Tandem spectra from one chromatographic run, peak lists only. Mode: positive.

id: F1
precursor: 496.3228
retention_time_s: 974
x: [479.344,478.325,313.267,258.120,185.074,184.168,184.074,125.090,105.109,104.107,86.096,71.077]
relInt: [2,6,3,3,9,3,100,3,5,83,4,3]

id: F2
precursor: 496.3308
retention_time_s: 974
x: [496.337,479.352,478.431,478.328,313.272,258.112,194.213,185.082,184.073,104.108,86.097,85.026,71.070,60.082]
relInt: [45,3,4,9,2,3,2,5,100,80,5,3,2,3]

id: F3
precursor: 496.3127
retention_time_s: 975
x: [494.091,478.326,313.266,258.114,185.071,184.072,104.106,86.097,83.105]
relInt: [3,8,3,3,4,100,95,10,2]

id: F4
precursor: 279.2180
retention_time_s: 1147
x: [199.127,165.008,137.135,135.118,123.120,121.100,119.088,110.116,109.102,107.090,96.086,95.085,83.110,81.070,79.055,69.074,67.054]
relInt: [5,5,8,7,13,6,5,6,39,10,11,59,5,100,12,5,61]

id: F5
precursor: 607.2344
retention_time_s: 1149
x: [590.241,580.268,579.270,547.294,547.230,135.090]
relInt: [42,44,45,64,100,50]

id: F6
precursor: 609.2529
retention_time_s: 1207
x: [592.373,591.268,579.384,515.990,332.243]
relInt: [36,100,33,54,34]

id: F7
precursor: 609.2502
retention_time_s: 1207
x: [591.329,591.265,559.254,279.230]
relInt: [68,100,61,55]

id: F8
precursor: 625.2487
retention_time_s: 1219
x: [607.237,565.229,538.272,423.358]
relInt: [64,46,100,52]

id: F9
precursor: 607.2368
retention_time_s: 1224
x: [552.049]
relInt: [100]

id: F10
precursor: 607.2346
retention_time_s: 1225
x: [465.336,255.136]
relInt: [100,88]

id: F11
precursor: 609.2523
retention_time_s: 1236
x: [592.250,591.252,436.842,239.170]
relInt: [68,100,25,25]

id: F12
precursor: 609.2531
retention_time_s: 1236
x: [607.179,592.248,591.266,560.236,559.222,531.255,480.332,440.417]
relInt: [23,59,100,31,25,27,28,25]

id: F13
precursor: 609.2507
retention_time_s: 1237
x: [592.253,591.263,559.231,549.235,532.235,531.254,515.240]
relInt: [47,100,12,10,9,13,11]

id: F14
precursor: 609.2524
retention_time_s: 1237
x: [596.307,593.306,592.288,591.265,584.071,570.397,559.227,549.231,532.237,531.230,486.332,459.231,427.273,312.298,296.183,252.174]
relInt: [9,12,42,100,9,11,20,10,10,14,13,10,10,11,13,10]

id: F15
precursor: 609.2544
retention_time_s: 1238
x: [593.228,592.250,591.260,560.237,559.223,549.270,537.287,532.218,531.245,517.250,464.186,101.066]
relInt: [9,42,100,9,9,10,9,8,10,8,8,12]

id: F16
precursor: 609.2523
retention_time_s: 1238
x: [593.430,592.260,591.258,564.322,560.209,559.234,551.246,550.270,549.244,532.243,531.230,530.083,485.246,408.236,279.046,233.115,217.154]
relInt: [5,35,100,5,6,11,5,8,5,5,14,7,5,5,5,5,5]

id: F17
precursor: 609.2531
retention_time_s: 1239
x: [593.268,592.398,592.261,591.460,591.257,577.245,560.238,559.234,553.536,551.292,550.293,547.211,531.233,521.339]
relInt: [8,5,38,6,100,5,9,11,5,5,5,5,17,6]

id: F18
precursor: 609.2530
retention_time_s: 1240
x: [593.273,592.257,591.261,559.241,549.252,532.228,531.233]
relInt: [12,35,100,9,5,6,12]

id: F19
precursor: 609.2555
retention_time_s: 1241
x: [593.350,593.260,592.254,591.535,591.262,581.318,577.243,559.239,531.228,515.238,77.075]
relInt: [5,12,37,6,100,6,5,16,14,5,5]

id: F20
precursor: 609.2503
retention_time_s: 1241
x: [592.266,591.258,559.216,550.335,550.245,532.246,531.225,521.333,515.241]
relInt: [30,100,14,4,4,8,12,4,8]

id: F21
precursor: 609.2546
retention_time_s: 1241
x: [594.325,593.252,592.268,591.259,577.368,577.223,560.220,559.221,550.271,548.240,532.240,531.260,238.122]
relInt: [5,11,31,100,5,5,8,16,13,5,4,16,4]

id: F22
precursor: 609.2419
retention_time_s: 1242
x: [593.252,592.263,591.261,566.022,560.264,559.244,549.236,531.329,531.232,485.268,472.071,352.249]
relInt: [10,41,100,6,8,14,8,8,14,7,6,6]

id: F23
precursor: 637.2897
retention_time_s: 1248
x: [623.070,612.334,582.349,582.244,581.239,526.258,525.236,525.174,393.084,367.333]
relInt: [6,6,11,46,100,6,11,13,12,6]

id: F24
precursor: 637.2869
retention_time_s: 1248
x: [583.238,582.241,581.242,525.178,393.082,337.035]
relInt: [12,41,100,9,6,7]

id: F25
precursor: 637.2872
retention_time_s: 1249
x: [583.244,582.246,581.982,581.238,526.198,525.185,393.097,337.019]
relInt: [8,32,3,100,4,12,7,6]

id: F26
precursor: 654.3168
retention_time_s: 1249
x: [639.296,638.303,637.307,582.233,581.255,525.186]
relInt: [4,33,100,10,14,4]

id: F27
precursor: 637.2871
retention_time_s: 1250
x: [583.247,582.325,582.242,581.430,581.241,526.249,525.189,404.823,393.071,110.071]
relInt: [10,6,28,6,100,4,9,4,6,4]

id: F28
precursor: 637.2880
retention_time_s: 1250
x: [583.254,582.375,582.248,581.482,581.242,526.180,525.250,525.182,393.082,351.189,337.025]
relInt: [10,7,41,4,100,4,4,17,7,4,4]

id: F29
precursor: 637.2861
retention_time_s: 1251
x: [583.242,582.249,582.174,581.438,581.239,525.186,393.103,372.358,214.174,183.056,139.113,133.012]
relInt: [9,44,4,10,100,12,8,5,4,5,6,7]

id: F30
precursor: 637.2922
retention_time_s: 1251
x: [583.236,582.248,581.237,560.688,526.174,525.165,393.091,337.079,147.123]
relInt: [7,40,100,6,6,14,7,12,9]

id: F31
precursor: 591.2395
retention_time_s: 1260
x: [589.279,571.586,160.809]
relInt: [100,69,92]

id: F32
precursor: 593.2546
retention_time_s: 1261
x: [591.255,533.328,310.214]
relInt: [100,18,18]

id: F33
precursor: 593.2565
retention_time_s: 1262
x: [591.267]
relInt: [100]

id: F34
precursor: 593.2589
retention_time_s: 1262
x: [591.257,533.238,525.505]
relInt: [100,19,14]

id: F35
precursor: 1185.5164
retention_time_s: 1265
x: [595.283,594.534,594.278,593.535,593.463,593.276,321.922]
relInt: [16,5,46,5,4,100,4]

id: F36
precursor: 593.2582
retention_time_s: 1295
x: [539.285,533.254,340.287]
relInt: [66,100,64]

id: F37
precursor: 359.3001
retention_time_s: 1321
x: [342.311,341.304,285.280,267.269,151.148,127.150,123.118,111.116,110.108,109.102,99.118,99.087,97.102,95.086,86.105,85.101,83.088,81.069,71.086,69.068,67.055,57.067]
relInt: [9,19,8,43,7,9,25,18,15,38,17,7,33,100,8,77,33,39,96,17,18,7]

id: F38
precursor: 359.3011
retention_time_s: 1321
x: [341.299,268.277,267.269,151.151,137.132,127.145,125.132,123.117,113.132,111.117,109.101,99.117,97.105,95.086,85.101,83.087,81.069,72.089,71.086,69.070,67.053,57.070]
relInt: [22,9,23,10,14,8,8,23,9,14,46,26,27,78,70,27,39,8,100,21,20,8]

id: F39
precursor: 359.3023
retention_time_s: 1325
x: [341.348,341.298,285.276,267.267,249.258,165.163,137.131,123.117,113.129,111.116,109.103,99.117,97.102,95.087,89.059,86.104,85.101,83.084,81.070,71.085,69.068,67.057]
relInt: [8,17,6,13,6,8,12,15,7,20,42,16,27,72,6,10,70,21,32,100,26,14]

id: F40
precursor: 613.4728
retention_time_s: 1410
x: [613.479,595.472,489.361,469.342,443.362,375.290,369.291,361.284,337.276,336.265,335.260,333.243,261.220,259.200,255.217,227.170,199.143,163.146,147.114,135.115,95.085,93.082]
relInt: [100,6,3,4,3,3,3,4,7,4,22,8,5,7,3,3,4,5,4,3,5,3]

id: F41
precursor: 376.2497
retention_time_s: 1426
x: [361.282,303.239,303.182,302.187,293.192,292.203,275.156,210.101,208.171,95.079]
relInt: [40,36,46,96,51,100,35,37,37,42]

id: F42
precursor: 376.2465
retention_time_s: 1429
x: [303.194,302.183,294.187,293.180,292.204,209.137]
relInt: [100,94,34,79,47,28]

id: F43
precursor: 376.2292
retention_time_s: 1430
x: [302.191,293.191,292.205,275.187,209.191]
relInt: [58,100,75,30,42]

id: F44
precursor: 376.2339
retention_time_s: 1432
x: [358.290,302.187,293.186,292.202,275.174,227.169,209.135,57.070]
relInt: [20,100,64,87,25,20,81,29]

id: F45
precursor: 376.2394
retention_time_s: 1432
x: [303.180,302.189,293.186,292.200,218.125,209.128]
relInt: [46,100,61,98,34,48]

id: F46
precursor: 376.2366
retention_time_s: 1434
x: [302.191,293.190,292.201,209.127]
relInt: [39,49,100,59]

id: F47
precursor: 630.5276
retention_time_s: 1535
x: [613.467,579.510,578.504,577.496,481.379,306.256,305.248,287.244,274.268,273.260,271.236,217.193,177.207,177.157,163.150,149.132,135.115,95.090]
relInt: [6,7,34,100,6,4,17,11,11,34,6,5,5,7,8,8,7,5]

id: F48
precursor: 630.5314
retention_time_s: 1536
x: [630.534,613.468,602.536,579.502,578.500,577.493,306.251,305.248,288.238,287.237,274.261,273.255,241.234,203.172,196.185,189.159,177.157,163.152,149.122,135.114,123.118,95.082]
relInt: [9,5,5,15,53,100,5,12,8,16,8,21,5,10,7,7,5,8,5,7,5,9]

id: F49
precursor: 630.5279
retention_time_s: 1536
x: [579.504,578.498,577.498,495.433,445.398,377.340,305.243,288.237,287.236,274.297,274.254,273.256,269.229,217.195,177.172,177.114,175.147,163.147,149.141,136.115,135.119,95.086]
relInt: [6,27,100,5,3,4,13,5,17,4,5,25,4,4,3,4,3,6,5,4,8,5]

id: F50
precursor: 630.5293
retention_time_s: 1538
x: [579.621,579.495,578.496,577.497,496.522,495.454,495.400,306.249,305.250,289.250,287.237,274.245,273.261,271.244,217.199,191.178,177.162,163.152,149.134,135.120,109.100,95.085]
relInt: [5,7,50,100,4,6,6,4,19,6,16,6,35,5,6,4,6,6,8,5,11,6]

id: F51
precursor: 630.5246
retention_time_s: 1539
x: [579.528,578.496,577.499,495.443,495.403,481.418,305.249,287.241,285.287,274.262,273.260,217.195,203.176,189.165,179.140,177.160,163.143,149.137,135.115,133.102,83.077,81.070]
relInt: [7,33,100,4,4,3,13,15,4,13,22,9,4,3,3,5,4,4,8,6,3,5]

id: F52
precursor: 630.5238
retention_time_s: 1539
x: [579.497,578.501,577.497,566.518,306.269,306.234,305.249,288.247,287.236,274.257,273.260,271.248,217.189,203.181,177.171,171.146,163.147,149.161,149.128,135.117,109.098,95.088]
relInt: [9,42,100,3,4,3,12,6,26,7,32,5,5,3,5,4,7,5,5,5,4,5]

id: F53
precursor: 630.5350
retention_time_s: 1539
x: [579.517,578.504,577.497,481.397,306.250,305.248,288.241,287.236,285.224,274.265,273.260,271.237,203.174,177.163,163.148,149.132,135.117,133.101,123.115,109.104,95.085,81.069]
relInt: [9,52,100,5,4,20,4,17,5,8,36,6,4,6,6,6,13,4,4,4,4,4]

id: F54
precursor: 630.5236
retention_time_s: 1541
x: [579.496,578.499,577.499,495.430,306.256,305.251,287.233,274.262,273.259,271.239,217.189,178.171,177.165,163.150,150.137,149.130,135.117,133.107,123.124,109.102,95.086,71.083]
relInt: [8,44,100,4,5,8,13,7,30,3,5,4,4,4,3,6,6,4,5,4,6,3]

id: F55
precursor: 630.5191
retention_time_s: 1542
x: [579.507,578.652,578.499,577.680,577.498,495.412,482.443,481.392,306.285,306.233,305.245,287.295,287.235,273.262,203.181,177.157,163.146,149.137,135.119,109.102,95.086,81.070]
relInt: [16,7,63,8,100,10,5,6,5,4,15,6,21,27,5,4,12,10,6,5,16,6]

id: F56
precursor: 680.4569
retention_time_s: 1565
x: [665.450,664.464,663.450,609.390,608.486,608.393,607.387,592.115,552.340,551.397,495.315,495.266]
relInt: [6,48,100,6,5,18,34,7,5,8,6,7]

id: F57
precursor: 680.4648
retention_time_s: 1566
x: [665.447,664.456,663.444,608.395,607.387,551.488,551.333]
relInt: [17,48,100,17,40,7,14]

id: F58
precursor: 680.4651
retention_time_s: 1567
x: [665.453,664.675,664.458,663.447,608.388,607.387,552.350,551.320]
relInt: [16,6,42,100,22,43,7,7]

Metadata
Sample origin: Eremophila veronica
Instrument: micrOTOF-Q II
Phylogenetic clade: h3
Setting: eremean
Material: leaf extract
Study: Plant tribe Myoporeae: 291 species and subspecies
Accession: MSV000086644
